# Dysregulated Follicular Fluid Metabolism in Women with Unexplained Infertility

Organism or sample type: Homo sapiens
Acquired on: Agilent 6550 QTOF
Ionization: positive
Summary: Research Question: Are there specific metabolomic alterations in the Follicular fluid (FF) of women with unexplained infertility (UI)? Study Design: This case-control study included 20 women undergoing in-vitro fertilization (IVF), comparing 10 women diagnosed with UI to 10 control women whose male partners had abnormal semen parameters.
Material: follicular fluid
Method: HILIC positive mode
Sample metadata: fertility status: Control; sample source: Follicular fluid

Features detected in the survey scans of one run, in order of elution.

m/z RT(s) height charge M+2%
540.2893 784 4.5e3 - -
334.1399 784 4.4e3 - -
132.0164 784 2.5e3 - -
292.0797 784 2.4e3 - -
389.1825 788 2.9e3 - -
296.1696 788 2.5e3 - -
362.2112 791 2.7e3 - -
144.0837 794 3.2e3 - -
248.1089 797 2.8e3 - -
319.1664 797 2.4e3 - -
317.1896 797 2.2e3 - -
347.1338 801 5.6e3 - -
550.3102 801 2.4e3 - -
300.1988 801 2.4e3 - -
296.2050 801 2.2e3 - -
575.2824 801 2.1e3 - -
408.1972 804 6.0e3 - -
552.3447 804 2.3e3 - -
381.2133 810 8.2e3 - -
137.0626 810 6.5e3 - -
129.0356 810 4.5e3 - -
253.1453 810 4.1e3 - -
264.1002 810 3.7e3 - -
695.1274 810 3.0e3 - -
278.1063 810 2.5e3 - -
472.0907 810 2.2e3 - -
225.1684 810 2.2e3 - -
192.0741 814 5.4e3 - -
717.1092 814 2.7e3 - -
195.1211 814 2.4e3 - -
410.2111 817 8.6e3 - -
430.1210 817 2.7e3 - -
141.0646 817 2.3e3 - -
179.0704 820 2.8e3 - -
488.2132 820 2.7e3 - -
268.1728 824 4.8e3 - -
536.3157 824 2.9e3 - -
536.2827 824 2.8e3 - -
258.1358 824 2.8e3 - -
389.1479 824 2.6e3 - -
